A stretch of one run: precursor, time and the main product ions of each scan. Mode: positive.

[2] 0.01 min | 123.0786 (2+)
(123.079 52); (82.052 999)

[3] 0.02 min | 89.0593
(89.060 999); (75.022 56); (72.044 130); (71.068 163); (63.918 54); (58.029 94); (55.970 48)

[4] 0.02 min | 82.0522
(82.052 999); (67.029 174); (60.942 108); (55.037 890); (54.034 460)

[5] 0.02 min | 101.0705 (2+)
(101.071 100); (60.045 66); (59.061 999); (57.070 37)

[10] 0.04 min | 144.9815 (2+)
(144.982 28); (121.966 999); (103.955 38); (62.929 125)

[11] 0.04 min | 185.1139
(185.115 999); (143.056 12); (112.050 11); (101.046 12); (95.085 10); (72.081 9); (66.910 6)

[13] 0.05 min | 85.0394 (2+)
(85.040 999); (68.050 28); (58.065 19)

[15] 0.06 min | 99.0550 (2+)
(99.055 999); (82.065 226); (82.048 205); (82.042 42); (81.070 13); (81.045 41); (72.044 207); (71.060 55); (71.049 10); (58.065 70); (58.053 55); (58.048 54); (58.029 245); (57.045 297); (56.050 218); (55.054 11); (55.037 60); (54.034 28)

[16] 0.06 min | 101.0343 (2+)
(101.034 39); (60.045 77); (59.061 999); (58.029 21); (57.070 35)

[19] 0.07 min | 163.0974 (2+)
(183.198 44); (163.098 902); (160.354 44); (136.087 54); (123.079 65); (122.071 664); (110.071 152); (107.070 199); (101.096 97); (100.193 44); (95.060 63); (89.060 619); (83.086 51); (82.053 62); (81.045 877); (57.070 679); (55.054 239); (54.034 999)

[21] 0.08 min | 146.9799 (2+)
(146.980 27); (123.964 999); (105.954 38); (64.927 127)

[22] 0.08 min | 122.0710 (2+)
(122.071 999); (104.070 6); (95.060 56); (82.052 94); (81.045 127); (68.050 8); (62.929 8); (58.029 9); (54.034 61)

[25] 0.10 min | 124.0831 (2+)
(124.087 999); (83.060 45); (83.056 17); (82.052 9)

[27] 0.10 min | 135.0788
(135.079 800); (108.068 20); (94.052 999); (93.045 534); (68.037 90)

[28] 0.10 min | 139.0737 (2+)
(139.074 221); (122.071 134); (112.051 89); (111.079 34); (111.008 111); (99.043 117); (98.071 117); (98.047 999); (97.076 47); (97.064 43); (96.055 45); (81.045 76); (68.997 137); (59.061 50); (58.029 95); (57.045 75); (57.021 162); (56.050 44)

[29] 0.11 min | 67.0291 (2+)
(67.029 999)

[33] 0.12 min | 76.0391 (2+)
(76.039 433); (59.037 999); (58.029 31)

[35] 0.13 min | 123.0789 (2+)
(123.079 46); (82.052 999)

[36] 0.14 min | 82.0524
(82.052 999); (67.029 117); (55.037 428); (54.034 155)

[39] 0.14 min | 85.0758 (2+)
(85.076 999); (68.050 102); (58.065 176)

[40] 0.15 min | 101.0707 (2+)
(101.071 85); (60.045 59); (59.061 999); (58.029 25); (57.070 38)

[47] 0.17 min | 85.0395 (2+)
(85.040 999); (68.050 36); (58.065 21)

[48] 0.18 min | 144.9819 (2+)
(144.982 25); (121.966 999); (103.955 40); (62.929 127)

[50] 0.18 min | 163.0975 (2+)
(163.098 858); (122.071 655); (120.888 39); (110.071 85); (107.070 75); (101.096 45); (98.688 40); (98.398 34); (97.925 39); (89.060 836); (83.085 70); (82.052 55); (81.045 694); (80.375 40); (64.903 36); (57.070 719); (55.054 289); (54.034 999)

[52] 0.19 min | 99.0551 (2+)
(99.055 999); (82.065 196); (82.048 246); (82.042 33); (81.070 23); (81.045 43); (72.044 195); (71.060 47); (59.061 30); (58.065 85); (58.053 47); (58.048 57); (58.029 264); (57.045 285); (56.050 170); (55.037 46); (55.029 13); (54.034 35)

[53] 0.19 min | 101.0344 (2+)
(101.035 47); (60.045 74); (59.061 999); (57.070 39)

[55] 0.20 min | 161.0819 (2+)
(161.082 999); (144.055 20); (134.071 185); (132.055 13); (121.063 220); (120.056 594); (119.060 75); (108.055 14); (107.060 17); (96.044 98); (95.060 65); (93.045 285); (92.049 43); (87.044 45); (79.029 172); (68.050 198); (67.029 44); (54.034 43)

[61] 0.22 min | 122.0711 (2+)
(122.071 999); (95.060 54); (82.052 80); (81.045 124); (68.049 8); (62.929 6); (58.029 10); (54.034 48)

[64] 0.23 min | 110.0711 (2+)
(110.071 999); (93.045 31); (83.060 47); (69.045 279); (68.050 49)

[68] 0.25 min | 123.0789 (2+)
(123.079 50); (82.052 999)

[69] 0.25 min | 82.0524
(82.052 999); (56.922 86); (55.977 91); (55.038 798); (54.034 183)

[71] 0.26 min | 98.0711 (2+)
(98.071 999); (81.045 633); (71.060 37); (57.045 220); (56.050 16); (56.037 13); (54.034 156)

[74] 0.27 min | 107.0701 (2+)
(89.060 360); (80.049 82); (79.054 33); (66.034 999); (56.050 21)

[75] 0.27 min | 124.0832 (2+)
(124.087 999); (83.060 48); (83.056 17); (83.024 6); (82.052 13); (73.866 6)

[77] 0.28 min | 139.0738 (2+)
(139.074 234); (122.071 269); (112.050 73); (111.079 52); (111.008 112); (99.043 60); (98.071 191); (98.047 999); (97.076 174); (81.045 77); (72.081 58); (68.997 107); (59.061 72); (58.029 86); (57.045 96); (57.021 181); (56.050 82); (55.054 50)

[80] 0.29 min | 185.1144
(185.115 999); (143.056 23); (139.005 10); (129.018 11); (126.066 10); (126.047 10); (112.050 22); (101.046 11); (100.050 10); (99.066 17); (86.060 10); (70.961 9); (69.070 15)

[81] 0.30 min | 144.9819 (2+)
(144.982 29); (121.966 999); (103.955 45); (62.929 125)

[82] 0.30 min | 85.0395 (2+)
(85.040 999); (68.050 42); (58.065 23)

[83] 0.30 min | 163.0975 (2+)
(163.098 996); (146.072 25); (140.082 51); (136.828 29); (136.087 132); (123.079 111); (122.071 691); (120.056 26); (110.071 152); (107.070 45); (95.060 27); (89.060 347); (83.085 41); (82.052 109); (81.045 841); (57.070 358); (55.055 57); (54.034 999)

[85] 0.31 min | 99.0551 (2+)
(99.055 999); (82.065 202); (82.048 237); (81.045 38); (72.044 211); (71.060 58); (70.065 10); (59.061 10); (58.065 82); (58.053 40); (58.048 46); (58.029 293); (57.045 276); (56.050 209); (55.054 8); (55.037 50); (55.029 10); (54.034 41)

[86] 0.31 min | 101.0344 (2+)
(101.034 32); (60.045 63); (59.061 999)

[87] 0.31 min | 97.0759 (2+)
(97.076 999); (82.053 27); (80.049 44); (70.065 51); (69.045 12); (68.050 13); (57.058 14); (56.050 180); (56.037 27); (56.013 21); (55.055 11); (54.034 8)

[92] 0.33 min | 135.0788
(135.079 790); (95.060 20); (94.052 999); (93.045 558); (68.037 78)

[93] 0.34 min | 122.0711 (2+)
(122.071 999); (105.045 7); (95.060 64); (82.052 95); (81.045 155); (81.021 10); (68.050 8); (58.029 10); (54.034 73)

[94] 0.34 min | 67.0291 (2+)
(67.029 999)

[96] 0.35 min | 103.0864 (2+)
(103.087 29); (85.076 66); (85.040 27); (60.056 31); (60.045 21); (59.061 999)

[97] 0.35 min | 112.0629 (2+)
(112.063 367); (95.060 268); (95.024 34); (85.076 212); (84.068 42); (83.060 37); (81.045 46); (71.060 390); (71.037 918); (70.065 400); (70.053 999); (70.029 29); (68.050 135); (59.061 143); (56.050 65); (55.018 35); (54.034 93); (53.998 36)

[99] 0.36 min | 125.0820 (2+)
(125.083 999); (108.056 36); (97.076 30); (84.064 84); (84.055 82); (83.060 166); (83.035 17); (57.045 17); (56.050 18)

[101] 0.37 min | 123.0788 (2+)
(123.079 42); (82.052 999)

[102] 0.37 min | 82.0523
(82.052 999); (67.029 128); (55.037 537); (54.034 290)

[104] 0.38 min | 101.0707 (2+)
(101.071 88); (60.045 60); (59.061 999); (57.070 21)

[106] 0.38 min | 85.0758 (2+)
(85.076 999); (68.049 124); (58.065 137)

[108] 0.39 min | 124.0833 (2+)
(124.087 999); (83.060 43); (83.056 17); (82.052 9); (73.865 6)

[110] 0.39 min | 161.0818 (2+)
(161.082 999); (138.066 35); (134.071 176); (121.063 274); (120.056 885); (119.060 116); (111.055 49); (108.055 35); (107.060 36); (96.044 141); (95.060 119); (93.045 447); (92.049 50); (79.029 263); (69.045 45); (68.050 314); (67.029 52); (54.034 61)

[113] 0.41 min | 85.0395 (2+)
(85.040 999); (68.049 13); (58.065 8)

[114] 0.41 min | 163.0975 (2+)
(163.098 795); (140.082 64); (136.087 74); (123.079 82); (122.071 709); (122.047 139); (110.071 130); (107.070 61); (101.096 30); (89.060 265); (83.085 21); (82.053 128); (81.045 870); (57.070 348); (55.054 101); (54.034 999)

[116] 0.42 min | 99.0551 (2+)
(99.055 999); (82.065 161); (82.048 279); (82.042 37); (81.070 43); (81.045 43); (72.044 291); (71.060 40); (59.061 12); (58.065 71); (58.053 62); (58.048 56); (58.029 360); (57.058 64); (57.045 269); (56.050 133); (55.037 52); (54.034 37)

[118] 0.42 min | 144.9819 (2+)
(144.982 26); (121.966 999); (103.955 37); (89.060 26); (62.929 125)

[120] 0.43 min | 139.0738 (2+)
(139.074 202); (122.071 183); (112.050 65); (111.079 38); (111.007 81); (110.071 36); (99.043 47); (98.071 137); (98.047 999); (97.076 102); (81.045 89); (69.070 32); (68.997 83); (59.061 60); (58.029 73); (57.045 86); (57.021 146); (56.050 58)

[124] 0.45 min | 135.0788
(135.079 755); (94.052 999); (93.045 522); (68.037 85)

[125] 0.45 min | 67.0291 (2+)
(67.029 999)

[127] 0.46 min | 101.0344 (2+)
(101.035 58); (60.045 78); (59.061 999); (58.029 20); (57.070 40); (56.050 21)

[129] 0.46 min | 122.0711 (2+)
(122.071 999); (95.060 67); (82.052 105); (81.045 156); (81.021 21); (68.050 11); (67.029 7); (58.029 17); (54.034 71)

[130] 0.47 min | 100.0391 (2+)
(85.040 52); (83.085 66); (83.060 574); (83.024 483); (82.065 55); (73.048 48); (72.068 999); (72.044 86); (70.065 57); (59.061 422); (59.024 65); (58.053 871); (58.040 396); (58.029 123); (57.045 382); (56.050 232); (55.055 46); (55.042 46)

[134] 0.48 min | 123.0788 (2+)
(123.079 54); (82.052 999)

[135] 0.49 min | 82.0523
(82.052 999); (75.878 87); (55.037 587); (54.034 135)

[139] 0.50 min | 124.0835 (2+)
(124.087 999); (83.060 43); (83.056 18); (82.052 12); (73.865 5)

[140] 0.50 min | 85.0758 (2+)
(85.076 999); (68.050 202); (58.065 119)

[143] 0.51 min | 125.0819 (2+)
(125.082 999); (98.071 23); (84.064 71); (84.055 73); (83.060 134); (67.029 22)

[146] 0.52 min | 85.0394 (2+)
(85.040 999); (68.050 25); (58.065 8)

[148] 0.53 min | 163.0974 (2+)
(163.098 999); (146.071 20); (140.082 46); (136.087 123); (123.079 97); (122.071 660); (122.047 24); (121.076 17); (110.071 90); (107.070 24); (95.060 48); (89.060 174); (83.085 19); (82.053 78); (81.045 688); (57.070 197); (55.055 83); (54.034 797)

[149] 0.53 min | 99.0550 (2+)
(99.055 999); (84.056 25); (82.065 203); (82.048 288); (82.042 42); (81.070 34); (81.045 29); (72.044 259); (71.060 51); (58.065 73); (58.053 80); (58.048 54); (58.029 360); (57.058 44); (57.045 256); (56.050 132); (55.037 51); (54.034 29)

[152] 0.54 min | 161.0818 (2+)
(161.082 999); (138.066 33); (134.071 163); (121.063 262); (120.056 811); (119.060 101); (111.055 43); (108.056 34); (96.044 122); (95.060 115); (94.053 44); (93.045 431); (92.049 48); (79.029 283); (69.045 44); (68.050 343); (67.029 46); (54.034 66)

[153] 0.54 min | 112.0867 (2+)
(112.087 999); (95.060 58); (95.024 12); (85.076 47); (84.068 23); (83.060 11); (71.060 76); (71.037 474); (70.065 76); (70.053 490); (70.029 13); (68.050 23); (59.061 31); (56.050 13); (55.018 24); (54.034 22)

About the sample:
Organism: Mus musculus
Acquired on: Thermo Exactive Plus Orbitrap
Sample: treatment: cystine starvation plus LPS; time: 9 h; material: bone marrow-derived macrophages; genotype: wild type; method: HILIC, positive mode; chromatography: HILIC; XBridge BEH Amide (150 x 2.1mm, 2.5um)
Study: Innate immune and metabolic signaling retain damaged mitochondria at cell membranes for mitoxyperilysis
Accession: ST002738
